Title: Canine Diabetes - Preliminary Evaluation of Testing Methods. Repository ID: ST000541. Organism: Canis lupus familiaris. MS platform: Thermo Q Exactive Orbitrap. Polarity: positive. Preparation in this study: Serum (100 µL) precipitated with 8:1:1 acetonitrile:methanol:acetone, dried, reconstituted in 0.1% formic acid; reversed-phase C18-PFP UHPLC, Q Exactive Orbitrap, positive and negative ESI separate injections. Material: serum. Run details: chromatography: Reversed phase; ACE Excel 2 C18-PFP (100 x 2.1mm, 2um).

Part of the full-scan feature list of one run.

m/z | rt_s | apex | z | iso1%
528.3073 | 795 | 2.9e5 | 1 | 31
91.0083 | 796 | 2.5e5 | - | -
255.2310 | 796 | 2.8e5 | - | -
111.0509 | 796 | 2.1e5 | - | -
89.5066 | 797 | 1.3e6 | - | -
91.0082 | 797 | 2.0e5 | - | -
352.3060 | 797 | 2.4e5 | 1 | 21
193.5035 | 798 | 1.7e5 | - | -
302.3044 | 799 | 6.7e5 | 1 | 22
546.3542 | 799 | 2.4e5 | 1 | 31
570.3541 | 800 | 8.5e5 | 1 | 32
89.0081 | 800 | 5.4e5 | - | -
308.2785 | 800 | 2.4e5 | - | -
313.2341 | 800 | 2.0e5 | 1 | 24
291.2519 | 800 | 1.7e5 | - | -
267.1711 | 801 | 2.7e5 | 1 | 14
518.3208 | 802 | 1.8e5 | 1 | 26
297.1457 | 802 | 2.9e5 | 2 | 32
288.1593 | 802 | 1.8e5 | 2 | 40
530.3228 | 802 | 1.7e5 | 1 | 32
89.0080 | 802 | 5.0e5 | - | -
110.9894 | 802 | 2.1e5 | - | -
92.5031 | 802 | 2.0e5 | - | -
89.5066 | 803 | 1.2e6 | - | -
370.2938 | 803 | 2.0e5 | 1 | 27
258.2784 | 803 | 2.0e5 | 1 | 17
167.0699 | 803 | 8.7e5 | 1 | 11
195.9930 | 803 | 6.1e5 | - | -
84.0637 | 803 | 4.7e5 | - | -
89.0081 | 805 | 5.6e5 | - | -
110.9892 | 805 | 2.1e5 | - | -
89.5066 | 806 | 1.2e6 | - | -
396.3309 | 806 | 2.0e5 | 1 | 25
91.0084 | 806 | 2.6e5 | - | -
454.2917 | 806 | 1.3e6 | 1 | 26
546.3542 | 808 | 7.1e5 | 1 | 32
111.0504 | 808 | 2.1e5 | - | -
480.3074 | 808 | 1.7e5 | 1 | 26
89.5066 | 808 | 1.2e6 | - | -
124.0867 | 809 | 1.1e6 | - | -
352.3052 | 809 | 9.4e5 | 1 | 19
116.5240 | 809 | 2.9e5 | - | -
89.5066 | 810 | 1.3e6 | - | -
357.2601 | 810 | 4.7e5 | 1 | 21
335.2780 | 810 | 4.1e5 | 1 | 21
111.0505 | 810 | 2.4e5 | - | -
92.5031 | 810 | 2.2e5 | - | -
214.2523 | 810 | 8.3e5 | 1 | 17
89.0081 | 811 | 5.7e5 | - | -
279.1583 | 812 | 5.2e5 | 1 | 18
94.0450 | 812 | 3.8e5 | - | -
149.0230 | 812 | 3.7e5 | - | -
167.0334 | 812 | 3.0e5 | - | -
298.6448 | 812 | 2.0e5 | 2 | 45
317.6589 | 812 | 1.1e6 | 2 | 35
313.2339 | 812 | 7.6e5 | 1 | 18
318.6567 | 812 | 4.2e5 | 1 | 20
308.2786 | 813 | 1.2e6 | 1 | 18
288.1594 | 813 | 8.7e5 | 2 | 33
291.2521 | 813 | 7.5e5 | 1 | 18
267.6458 | 813 | 4.4e5 | - | -
991.6715 | 813 | 4.0e5 | 1 | 54
306.1510 | 813 | 3.3e5 | 2 | 32
296.1458 | 813 | 7.8e5 | 2 | 31
298.1435 | 813 | 5.7e5 | - | -
295.6473 | 813 | 3.6e5 | - | -
120.0253 | 813 | 3.0e5 | - | -
524.2986 | 813 | 3.0e5 | 2 | 57
97.0760 | 813 | 2.8e5 | - | -
104.1068 | 813 | 5.7e5 | 1 | 7
74.0600 | 813 | 4.7e5 | - | -
84.0637 | 814 | 5.7e5 | - | -
89.0081 | 814 | 5.4e5 | - | -
289.6405 | 814 | 1.7e5 | 2 | 35
89.5066 | 815 | 1.1e6 | - | -
199.1688 | 815 | 6.0e5 | 1 | 12
444.3075 | 815 | 4.2e5 | 1 | 24
85.0760 | 815 | 3.8e5 | - | -
430.2919 | 815 | 2.1e5 | 1 | 28
81.5204 | 815 | 1.3e6 | - | -
89.0081 | 815 | 5.7e5 | - | -
94.0451 | 816 | 4.3e5 | - | -
110.9890 | 817 | 2.2e5 | - | -
140.0679 | 817 | 7.0e5 | 1 | 7
89.0081 | 817 | 5.1e5 | - | -
89.5066 | 817 | 1.2e6 | - | -
480.3075 | 818 | 1.0e6 | 1 | 27
269.2080 | 818 | 3.5e5 | 1 | 19
247.2260 | 818 | 3.4e5 | 1 | 13
111.0514 | 818 | 2.3e5 | - | -
167.9982 | 818 | 1.8e5 | - | -
89.5066 | 818 | 1.2e6 | - | -
91.0082 | 818 | 2.0e5 | - | -
89.5066 | 819 | 1.2e6 | - | -
92.5031 | 819 | 2.4e5 | - | -
89.0081 | 819 | 6.0e5 | - | -
110.9899 | 820 | 2.4e5 | - | -
91.0083 | 820 | 2.7e5 | - | -
89.5066 | 820 | 1.2e6 | - | -
94.0451 | 820 | 4.3e5 | - | -
85.0760 | 820 | 3.6e5 | - | -
170.0961 | 820 | 3.3e5 | - | -
299.2571 | 821 | 2.3e5 | 1 | 21
89.5066 | 821 | 1.2e6 | - | -
89.0081 | 821 | 5.8e5 | - | -
281.2467 | 821 | 3.0e5 | 1 | 22
85.0760 | 822 | 2.8e5 | - | -
99.0138 | 822 | 1.7e5 | - | -
91.0084 | 823 | 2.6e5 | - | -
81.5204 | 823 | 1.2e6 | - | -
110.9904 | 823 | 2.3e5 | - | -
326.2105 | 824 | 2.2e5 | 1 | 23
89.5066 | 824 | 1.1e6 | - | -
544.3362 | 824 | 8.2e5 | 1 | 33
288.6404 | 824 | 4.0e5 | 2 | 30
104.1068 | 824 | 2.9e5 | - | -
280.6541 | 824 | 4.6e5 | 2 | 36
310.1535 | 824 | 4.5e5 | 2 | 28
290.6380 | 824 | 4.1e5 | 2 | 32
311.1512 | 824 | 2.0e5 | 2 | 33
288.1420 | 824 | 1.9e5 | - | -
289.6404 | 824 | 9.4e5 | 2 | 29
84.0637 | 824 | 4.6e5 | - | -
111.0502 | 825 | 2.3e5 | - | -
81.5204 | 826 | 1.2e6 | - | -
92.5032 | 826 | 2.4e5 | - | -
279.1009 | 827 | 3.8e5 | - | -
89.5066 | 827 | 1.1e6 | - | -
89.0081 | 827 | 6.1e5 | - | -
251.0695 | 827 | 2.1e5 | - | -
89.0081 | 828 | 5.6e5 | - | -
89.5066 | 828 | 1.1e6 | - | -
85.0760 | 828 | 2.4e5 | - | -
111.0527 | 828 | 1.8e5 | - | -
181.9878 | 829 | 3.6e5 | - | -
204.1379 | 829 | 5.1e5 | 1 | 16
94.0451 | 829 | 3.5e5 | - | -
91.0084 | 830 | 2.8e5 | - | -
92.5031 | 830 | 2.5e5 | - | -
89.0081 | 830 | 5.7e5 | - | -
110.9895 | 831 | 2.5e5 | - | -
94.0451 | 831 | 3.6e5 | - | -
89.5066 | 831 | 1.1e6 | - | -
85.0760 | 831 | 5.8e5 | - | -
111.0520 | 832 | 2.3e5 | - | -
89.0081 | 833 | 6.1e5 | - | -
445.2548 | 833 | 2.9e5 | 1 | 26
389.1106 | 833 | 3.4e5 | 1 | 30
411.0926 | 833 | 3.3e5 | 1 | 38
89.5066 | 834 | 1.1e6 | - | -
209.1530 | 834 | 5.6e5 | 1 | 13
91.0084 | 834 | 2.9e5 | - | -
81.5204 | 834 | 1.1e6 | - | -
84.0637 | 834 | 4.5e5 | - | -
223.9877 | 834 | 4.2e5 | - | -
156.9903 | 834 | 3.4e5 | - | -
92.5031 | 834 | 2.3e5 | - | -
89.0081 | 835 | 5.9e5 | - | -
85.0760 | 835 | 5.6e5 | - | -
303.2310 | 835 | 5.7e5 | 1 | 22
110.9900 | 835 | 2.4e5 | - | -
97.0760 | 836 | 2.4e5 | - | -
508.3750 | 837 | 1.7e5 | 1 | 29
89.5066 | 838 | 1.0e6 | - | -
85.0760 | 838 | 8.7e5 | - | -
103.0864 | 838 | 2.3e5 | - | -
113.0704 | 838 | 2.1e5 | - | -
98.0135 | 839 | 1.2e6 | - | -
548.3698 | 839 | 2.3e5 | - | -
89.5066 | 839 | 1.1e6 | - | -
81.5204 | 839 | 1.0e6 | - | -
89.0081 | 839 | 6.5e5 | - | -
109.0226 | 839 | 6.2e5 | - | -
84.0637 | 840 | 4.3e5 | - | -
111.0510 | 840 | 2.5e5 | - | -
89.0081 | 840 | 5.3e5 | - | -
89.0081 | 841 | 5.9e5 | - | -
111.0378 | 842 | 5.0e5 | - | -
85.0760 | 842 | 5.4e5 | - | -
89.5066 | 843 | 9.7e5 | - | -
92.5032 | 843 | 2.6e5 | - | -
91.0084 | 843 | 2.7e5 | - | -
89.0081 | 843 | 6.4e5 | - | -
81.5204 | 843 | 9.4e5 | - | -
510.3545 | 845 | 1.1e6 | 1 | 29
91.0083 | 846 | 2.9e5 | - | -
103.0864 | 846 | 1.9e5 | - | -
85.0760 | 846 | 8.0e5 | - | -
89.5066 | 847 | 9.6e5 | - | -
366.3205 | 847 | 4.2e5 | 1 | 21
92.5031 | 847 | 2.5e5 | - | -
371.2758 | 847 | 2.3e5 | - | -
113.0705 | 847 | 1.9e5 | - | -
249.1842 | 847 | 6.3e5 | 1 | 16
84.0637 | 847 | 5.3e5 | - | -
111.0378 | 847 | 5.0e5 | - | -
113.0705 | 848 | 2.8e5 | - | -
363.2188 | 849 | 3.1e5 | 1 | 19
91.0084 | 849 | 3.0e5 | - | -
85.0760 | 850 | 6.4e5 | - | -
85.0760 | 851 | 8.0e5 | - | -
322.2367 | 851 | 2.4e5 | 1 | 27
277.1790 | 851 | 1.1e6 | 1 | 19
322.2942 | 851 | 5.4e5 | 1 | 19
203.1060 | 851 | 3.7e5 | 1 | 14
327.2495 | 851 | 3.1e5 | 1 | 20
305.2676 | 851 | 2.8e5 | 1 | 20
89.5066 | 851 | 9.1e5 | - | -
109.0225 | 851 | 5.2e5 | - | -
111.0379 | 851 | 4.3e5 | - | -
91.0082 | 852 | 2.6e5 | - | -
85.0760 | 852 | 6.0e5 | - | -
89.0081 | 852 | 5.9e5 | - | -
701.5575 | 852 | 7.5e5 | - | -
213.1843 | 852 | 1.8e5 | 1 | 16
228.2680 | 853 | 1.9e5 | 1 | 18
113.0704 | 854 | 2.8e5 | - | -
128.1181 | 854 | 1.7e5 | - | -
91.0083 | 854 | 3.1e5 | - | -
110.9888 | 854 | 2.6e5 | - | -
92.5031 | 854 | 2.6e5 | - | -
85.0760 | 854 | 6.4e5 | - | -
111.0535 | 854 | 1.9e5 | - | -
89.5066 | 855 | 9.3e5 | - | -
351.2822 | 855 | 3.7e5 | - | -
283.2623 | 855 | 1.7e5 | - | -
92.5031 | 855 | 2.3e5 | - | -
111.0378 | 855 | 4.4e5 | - | -
482.3231 | 856 | 3.8e5 | 1 | 23
111.0507 | 856 | 2.8e5 | - | -
218.1534 | 857 | 1.0e6 | 1 | 15
233.1893 | 857 | 9.4e5 | 1 | 17
251.1998 | 857 | 4.2e5 | 1 | 19
283.2237 | 857 | 1.9e5 | 1 | 17
261.2417 | 857 | 2.1e5 | - | -
342.2769 | 857 | 5.1e5 | - | -
219.1737 | 857 | 5.0e5 | 1 | 16
379.2421 | 857 | 2.0e5 | - | -
89.0081 | 858 | 6.0e5 | - | -
351.7838 | 858 | 1.7e5 | - | -
89.5066 | 858 | 8.7e5 | - | -
81.5204 | 858 | 6.6e5 | - | -
109.0225 | 858 | 5.6e5 | - | -
103.0864 | 858 | 3.2e5 | - | -
113.0704 | 858 | 2.6e5 | - | -
89.0080 | 859 | 5.8e5 | - | -
269.2466 | 859 | 2.3e5 | 1 | 23
81.5204 | 860 | 7.3e5 | - | -
89.5066 | 860 | 8.6e5 | - | -
283.2623 | 860 | 2.4e5 | 1 | 19
91.0084 | 860 | 3.1e5 | - | -
85.0760 | 860 | 7.8e5 | - | -
342.7785 | 860 | 2.5e5 | - | -
89.0081 | 860 | 5.6e5 | - | -
92.5031 | 860 | 2.8e5 | - | -
458.3466 | 861 | 1.9e5 | 1 | 30
81.5204 | 862 | 6.0e5 | - | -
343.2841 | 862 | 2.2e5 | - | -
89.5066 | 863 | 8.4e5 | - | -
702.5616 | 863 | 3.8e5 | - | -
703.5694 | 863 | 3.4e5 | - | -
113.0705 | 863 | 4.0e5 | - | -
128.1180 | 863 | 2.5e5 | - | -
140.0817 | 863 | 1.9e5 | - | -
89.0081 | 863 | 5.7e5 | - | -
103.0864 | 863 | 2.6e5 | - | -
85.0760 | 864 | 1.0e6 | 1 | 6
328.3199 | 864 | 2.2e5 | - | -
310.3094 | 864 | 1.9e5 | 1 | 22
89.5066 | 864 | 8.0e5 | - | -
89.0081 | 865 | 5.6e5 | - | -
109.0225 | 865 | 4.4e5 | - | -
414.3202 | 865 | 2.4e5 | 1 | 29
111.0534 | 865 | 1.9e5 | - | -
311.6636 | 866 | 1.8e5 | - | -
331.6745 | 866 | 1.8e5 | - | -
283.2624 | 866 | 5.2e5 | 1 | 20
311.1613 | 866 | 4.9e5 | - | -
546.3519 | 866 | 3.2e5 | 1 | 34
81.5204 | 866 | 5.6e5 | - | -
103.0864 | 867 | 3.3e5 | - | -
89.5066 | 867 | 7.8e5 | - | -
130.5215 | 867 | 7.6e5 | - | -
89.0081 | 867 | 5.4e5 | - | -
91.0084 | 867 | 2.9e5 | - | -
312.1596 | 867 | 2.1e5 | 2 | 31
113.0705 | 867 | 3.5e5 | - | -
91.0082 | 868 | 2.6e5 | - | -
89.0081 | 868 | 5.3e5 | - | -
92.5031 | 869 | 2.6e5 | - | -
398.3245 | 869 | 1.7e5 | 1 | 30
310.6506 | 869 | 3.2e5 | - | -
370.2940 | 869 | 2.6e5 | 1 | 27
89.0080 | 870 | 5.7e5 | - | -
113.0705 | 870 | 3.5e5 | - | -
103.0864 | 870 | 3.0e5 | - | -
92.5031 | 870 | 2.6e5 | - | -
89.5066 | 870 | 7.8e5 | - | -
90.5258 | 870 | 6.0e5 | - | -
140.0816 | 870 | 1.8e5 | - | -
89.0081 | 870 | 5.5e5 | - | -
110.9900 | 870 | 2.9e5 | - | -
128.1180 | 870 | 2.0e5 | - | -
126.1025 | 870 | 1.9e5 | - | -
310.3094 | 871 | 1.8e5 | 1 | 21
277.1791 | 871 | 6.7e5 | 1 | 20
81.5204 | 871 | 5.0e5 | - | -
262.1430 | 871 | 3.1e5 | 1 | 19
89.0081 | 872 | 5.3e5 | - | -
128.0818 | 872 | 1.8e5 | - | -
91.0084 | 872 | 3.0e5 | - | -
92.5031 | 873 | 2.4e5 | - | -
109.0225 | 874 | 4.3e5 | - | -
283.2623 | 874 | 3.6e5 | 1 | 20
89.5066 | 874 | 7.8e5 | - | -
92.5031 | 874 | 2.3e5 | - | -
163.0749 | 875 | 5.9e5 | 1 | 11
365.1347 | 875 | 3.6e5 | 1 | 27
343.1530 | 875 | 3.2e5 | 1 | 22
360.1793 | 875 | 1.8e5 | 1 | 26
89.0081 | 875 | 4.8e5 | - | -
91.0083 | 876 | 2.8e5 | - | -
526.4296 | 876 | 2.3e5 | 1 | 31
85.0760 | 877 | 1.3e6 | - | -
111.0382 | 877 | 5.5e5 | - | -
312.1589 | 877 | 7.7e5 | 1 | 21
310.1615 | 877 | 7.3e5 | - | -
302.1750 | 878 | 3.4e5 | 2 | 33
320.6679 | 878 | 2.6e5 | - | -
281.6614 | 878 | 1.8e5 | 2 | 38
332.6723 | 878 | 7.7e5 | - | -
104.1068 | 878 | 9.3e5 | - | -
321.1646 | 878 | 3.3e5 | 2 | 35
320.1665 | 878 | 7.2e5 | - | -
552.3292 | 878 | 5.6e5 | 2 | 62
121.0231 | 878 | 2.4e5 | - | -
310.6630 | 878 | 2.2e5 | - | -
309.6626 | 878 | 4.5e5 | - | -
333.1739 | 878 | 3.2e5 | 1 | 15
424.3622 | 878 | 2.5e5 | - | -
81.5203 | 879 | 3.1e5 | - | -
312.6601 | 879 | 2.7e5 | - | -
85.0759 | 879 | 9.7e5 | - | -
89.5065 | 880 | 5.7e5 | - | -
482.4038 | 880 | 5.3e5 | 1 | 32
91.0083 | 881 | 2.5e5 | - | -
92.5031 | 881 | 2.3e5 | - | -
128.1180 | 881 | 2.7e5 | - | -
313.1424 | 882 | 3.1e5 | 1 | 24
91.0081 | 882 | 2.5e5 | - | -
89.5066 | 882 | 6.2e5 | - | -
209.0689 | 882 | 3.4e5 | - | -
205.0854 | 883 | 9.3e5 | 1 | 12
229.5822 | 883 | 3.6e5 | 2 | 23
81.5204 | 883 | 3.5e5 | - | -
92.5031 | 883 | 2.6e5 | - | -
90.5258 | 883 | 4.8e5 | - | -
380.3359 | 883 | 5.0e5 | 1 | 22
91.0082 | 883 | 2.5e5 | - | -
550.3854 | 883 | 2.2e5 | 1 | 40
385.2913 | 883 | 1.9e5 | - | -
228.2315 | 884 | 2.4e5 | 1 | 15
466.3283 | 884 | 1.8e5 | - | -
91.0082 | 884 | 2.6e5 | - | -
438.3778 | 885 | 9.4e5 | 1 | 25
140.0679 | 885 | 1.9e5 | - | -
89.5065 | 886 | 6.9e5 | - | -
89.0080 | 886 | 4.5e5 | - | -
443.3331 | 886 | 3.4e5 | 1 | 30
91.0083 | 886 | 2.9e5 | - | -
103.0501 | 886 | 2.5e5 | - | -
92.5031 | 886 | 2.4e5 | - | -
81.5204 | 887 | 3.7e5 | - | -
256.2990 | 887 | 3.2e5 | 1 | 20
336.3095 | 888 | 6.1e5 | 1 | 20
110.9889 | 888 | 2.6e5 | - | -
128.0817 | 888 | 1.7e5 | - | -
89.5065 | 888 | 6.3e5 | - | -
89.0080 | 888 | 4.9e5 | - | -
341.2651 | 888 | 3.9e5 | - | -
319.2831 | 888 | 3.0e5 | 1 | 20
111.0509 | 888 | 2.8e5 | - | -
485.1113 | 888 | 2.6e5 | 1 | 49
463.1294 | 888 | 5.1e5 | 1 | 38
480.1560 | 888 | 4.5e5 | 1 | 45
445.1188 | 889 | 4.7e5 | 1 | 45
81.5204 | 889 | 3.6e5 | - | -
95.0604 | 889 | 1.8e5 | - | -
395.3548 | 890 | 2.7e5 | - | -
394.3516 | 891 | 1.2e6 | - | -
399.3068 | 891 | 4.4e5 | 1 | 25
377.3248 | 891 | 3.4e5 | - | -
109.0224 | 891 | 3.4e5 | - | -
286.3095 | 891 | 3.6e5 | 1 | 23
89.0081 | 891 | 5.2e5 | - | -
103.0864 | 892 | 4.5e5 | - | -
81.5204 | 892 | 3.3e5 | - | -
424.3408 | 893 | 4.3e5 | 1 | 28
109.0224 | 893 | 3.9e5 | - | -
92.5031 | 893 | 2.4e5 | - | -
